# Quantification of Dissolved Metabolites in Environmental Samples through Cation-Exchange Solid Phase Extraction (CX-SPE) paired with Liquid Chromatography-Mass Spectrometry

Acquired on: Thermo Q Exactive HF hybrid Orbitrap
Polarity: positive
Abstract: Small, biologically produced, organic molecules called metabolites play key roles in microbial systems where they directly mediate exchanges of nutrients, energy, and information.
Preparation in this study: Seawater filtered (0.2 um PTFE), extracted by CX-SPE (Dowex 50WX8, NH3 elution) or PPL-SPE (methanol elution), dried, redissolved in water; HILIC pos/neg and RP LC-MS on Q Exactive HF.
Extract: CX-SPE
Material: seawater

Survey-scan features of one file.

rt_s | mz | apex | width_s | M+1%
744 | 401.887 | 1.6e4 | 63 | -
744 | 393.291 | 1.3e4 | 31 | -
746 | 402.883 | 1.8e4 | 41 | -
746 | 144.081 | 1.4e4 | 15 | -
747 | 176.067 | 3.4e4 | 12 | -
747 | 120.941 | 2.0e4 | 81 | -
749 | 318.900 | 1.8e4 | 39 | -
749 | 290.884 | 1.8e4 | 28 | -
749 | 422.869 | 1.7e4 | 42 | -
749 | 158.067 | 1.4e4 | 7 | -
749 | 167.154 | 1.4e4 | 139 | -
750 | 340.882 | 3.2e4 | 32 | -
750 | 180.049 | 2.1e4 | 12 | -
750 | 340.042 | 1.9e4 | 117 | -
750 | 230.150 | 1.7e4 | 204 | -
750 | 130.958 | 1.7e4 | 35 | -
750 | 262.900 | 1.6e4 | 52 | -
750 | 374.029 | 1.5e4 | 18 | -
750 | 162.103 | 1.4e4 | 67 | -
750 | 352.260 | 1.3e4 | 51 | -
753 | 133.064 | 2.0e4 | 178 | -
757 | 153.102 | 1.3e4 | 9 | -
757 | 170.096 | 1.3e4 | 49 | -
758 | 505.092 | 2.3e4 | 12 | -
758 | 146.926 | 1.7e4 | 53 | -
758 | 369.101 | 1.4e4 | 6 | -
758 | 227.222 | 1.3e4 | 14 | -
759 | 398.125 | 3.1e4 | 12 | -
759 | 213.094 | 3.0e4 | 41 | -
759 | 477.104 | 1.9e4 | 10 | -
759 | 329.280 | 1.5e4 | 31 | -
759 | 460.125 | 1.5e4 | 7 | -
759 | 158.081 | 1.3e4 | 59 | -
760 | 461.128 | 7.7e4 | 11 | -
760 | 587.250 | 4.0e4 | 32 | 63
760 | 115.123 | 3.7e4 | 81 | -
760 | 731.302 | 1.9e4 | 5 | -
760 | 162.929 | 1.5e4 | 36 | -
760 | 722.509 | 1.5e4 | 99 | -
761 | 435.104 | 8.3e4 | 11 | -
761 | 181.033 | 7.1e4 | 295 | -
761 | 393.120 | 6.9e4 | 9 | -
761 | 337.153 | 4.2e4 | 10 | -
761 | 374.195 | 3.2e4 | 9 | -
761 | 437.101 | 3.2e4 | 11 | -
761 | 457.086 | 2.6e4 | 13 | -
761 | 497.095 | 1.8e4 | 10 | -
761 | 610.215 | 1.8e4 | 13 | -
761 | 375.139 | 1.6e4 | 7 | -
761 | 370.184 | 1.5e4 | 5 | -
761 | 128.071 | 1.4e4 | 18 | -
761 | 522.203 | 1.3e4 | 19 | -
762 | 543.162 | 3.9e4 | 8 | -
762 | 89.042 | 2.2e4 | 11 | -
762 | 252.048 | 1.5e4 | 25 | -
762 | 527.158 | 1.4e4 | 21 | -
762 | 164.107 | 1.4e4 | 41 | -
762 | 604.275 | 1.3e4 | 8 | -
762 | 296.044 | 1.3e4 | 11 | -
763 | 521.180 | 5.3e4 | 7 | -
764 | 333.038 | 3.7e4 | 10 | -
764 | 275.278 | 1.6e4 | 40 | -
765 | 127.025 | 7.6e4 | 12 | -
765 | 311.057 | 3.4e4 | 9 | -
765 | 571.151 | 1.9e4 | 5 | -
765 | 158.986 | 1.8e4 | 145 | -
765 | 190.057 | 1.4e4 | 9 | -
765 | 143.040 | 1.3e4 | 26 | -
766 | 378.111 | 6.0e4 | 12 | -
766 | 355.021 | 3.2e4 | 9 | -
766 | 204.979 | 2.7e4 | 13 | -
766 | 172.024 | 2.0e4 | 13 | -
766 | 278.969 | 2.0e4 | 14 | -
766 | 422.074 | 1.6e4 | 12 | -
767 | 238.977 | 7.0e4 | 14 | -
767 | 286.956 | 1.8e4 | 13 | -
767 | 244.972 | 1.6e4 | 11 | -
767 | 428.083 | 1.6e4 | 9 | -
768 | 294.969 | 5.8e4 | 13 | -
768 | 400.093 | 4.5e4 | 13 | -
768 | 334.962 | 2.2e4 | 13 | -
768 | 130.098 | 1.3e4 | 13 | -
769 | 246.964 | 4.0e4 | 13 | -
769 | 195.013 | 1.9e4 | 13 | -
769 | 352.928 | 1.5e4 | 10 | -
769 | 466.991 | 1.3e4 | 11 | -
772 | 190.108 | 1.6e4 | 26 | -
773 | 266.173 | 1.4e4 | 7 | -
774 | 279.903 | 1.4e4 | 28 | -
774 | 167.107 | 1.3e4 | 58 | -
775 | 378.863 | 1.8e4 | 60 | -
776 | 96.958 | 1.6e4 | 26 | -
776 | 153.102 | 1.4e4 | 13 | -
779 | 115.964 | 1.7e4 | 155 | -
779 | 317.997 | 1.6e4 | 85 | -
779 | 250.178 | 1.4e4 | 51 | -
780 | 86.072 | 1.7e4 | 59 | -
780 | 413.266 | 1.3e4 | 29 | -
782 | 280.911 | 1.3e4 | 13 | -
786 | 200.968 | 1.8e4 | 174 | -
786 | 276.895 | 1.7e4 | 67 | -
786 | 369.101 | 1.6e4 | 9 | -
787 | 402.016 | 2.7e4 | 88 | -
787 | 141.983 | 2.1e4 | 187 | -
787 | 304.176 | 1.3e4 | 50 | -
788 | 186.953 | 1.9e4 | 176 | -
791 | 130.098 | 3.4e4 | 7 | -
791 | 114.103 | 2.6e4 | 7 | -
791 | 144.113 | 2.2e4 | 17 | -
791 | 107.967 | 1.8e4 | 93 | -
791 | 139.097 | 1.4e4 | 15 | -
791 | 137.082 | 1.3e4 | 7 | -
792 | 120.056 | 4.1e4 | 13 | -
792 | 340.042 | 2.2e4 | 87 | -
792 | 148.112 | 1.9e4 | 233 | -
792 | 134.097 | 1.8e4 | 29 | -
792 | 164.107 | 1.7e4 | 23 | -
792 | 316.014 | 1.4e4 | 23 | -
792 | 98.097 | 1.4e4 | 52 | -
793 | 112.062 | 6.7e4 | 15 | -
793 | 96.056 | 6.5e4 | 21 | -
793 | 144.081 | 2.0e4 | 20 | -
793 | 108.045 | 1.9e4 | 21 | -
793 | 108.056 | 1.7e4 | 70 | -
793 | 70.041 | 1.7e4 | 30 | -
793 | 120.081 | 1.6e4 | 20 | -
793 | 135.067 | 1.6e4 | 19 | -
793 | 84.081 | 1.6e4 | 36 | -
793 | 424.864 | 1.3e4 | 19 | -
794 | 210.930 | 1.3e4 | 51 | -
795 | 180.982 | 1.9e4 | 171 | -
798 | 357.990 | 1.7e4 | 81 | -
798 | 85.051 | 1.5e4 | 14 | -
798 | 424.024 | 1.4e4 | 30 | -
799 | 123.041 | 1.4e4 | 20 | -
800 | 178.993 | 2.9e4 | 31 | -
800 | 209.013 | 2.0e4 | 196 | -
800 | 430.023 | 1.5e4 | 46 | -
800 | 419.982 | 1.5e4 | 70 | -
800 | 240.967 | 1.3e4 | 11 | -
801 | 126.970 | 1.3e4 | 19 | -
802 | 78.956 | 4.9e4 | 226 | -
803 | 160.023 | 1.4e4 | 40 | -
804 | 158.097 | 1.4e4 | 49 | -
805 | 322.867 | 2.2e4 | 88 | -
807 | 402.883 | 2.8e4 | 79 | -
807 | 352.047 | 2.1e4 | 14 | -
807 | 294.874 | 1.9e4 | 86 | -
807 | 446.846 | 1.8e4 | 70 | -
807 | 336.862 | 1.5e4 | 59 | -
808 | 340.882 | 5.6e4 | 83 | -
808 | 139.988 | 5.0e4 | 191 | -
808 | 208.934 | 3.6e4 | 97 | -
808 | 296.918 | 3.6e4 | 83 | -
808 | 226.905 | 3.6e4 | 89 | -
808 | 186.912 | 3.4e4 | 88 | -
808 | 232.912 | 2.2e4 | 49 | -
808 | 285.229 | 1.7e4 | 39 | -
808 | 374.029 | 1.5e4 | 64 | -
808 | 228.902 | 1.4e4 | 33 | -
808 | 139.075 | 1.4e4 | 16 | -
808 | 169.002 | 1.3e4 | 52 | -
808 | 413.266 | 1.3e4 | 35 | -
809 | 296.052 | 6.7e4 | 91 | -
809 | 120.941 | 2.1e4 | 84 | -
809 | 270.909 | 1.6e4 | 22 | -
809 | 190.108 | 1.3e4 | 8 | -
809 | 156.138 | 1.3e4 | 17 | -
811 | 398.840 | 1.5e4 | 71 | -
811 | 102.034 | 1.5e4 | 7 | -
811 | 399.891 | 1.4e4 | 101 | -
812 | 292.876 | 5.2e4 | 86 | -
812 | 200.975 | 2.5e4 | 32 | -
812 | 422.869 | 2.1e4 | 77 | -
812 | 380.900 | 2.0e4 | 88 | -
812 | 89.060 | 1.3e4 | 37 | -
813 | 157.134 | 1.8e4 | 148 | -
813 | 401.887 | 1.8e4 | 34 | -
813 | 170.096 | 1.5e4 | 19 | -
813 | 467.988 | 1.5e4 | 36 | -
813 | 274.936 | 1.3e4 | 10 | -
814 | 165.991 | 1.5e4 | 90 | -
815 | 229.199 | 1.5e4 | 52 | -
815 | 393.291 | 1.5e4 | 24 | -
816 | 250.892 | 4.7e4 | 88 | -
816 | 318.901 | 3.7e4 | 81 | -
816 | 214.984 | 2.9e4 | 153 | -
816 | 290.884 | 2.8e4 | 83 | -
816 | 262.900 | 1.6e4 | 75 | -
819 | 332.869 | 2.2e4 | 63 | -
819 | 162.929 | 2.1e4 | 85 | -
819 | 275.278 | 1.4e4 | 26 | -
819 | 356.856 | 1.3e4 | 23 | -
820 | 230.916 | 4.3e4 | 96 | -
821 | 540.211 | 1.7e4 | 79 | -
821 | 424.024 | 1.5e4 | 49 | -
822 | 362.023 | 5.4e4 | 89 | -
822 | 252.025 | 4.2e4 | 91 | -
822 | 380.875 | 2.5e4 | 84 | -
822 | 336.326 | 1.8e4 | 166 | -
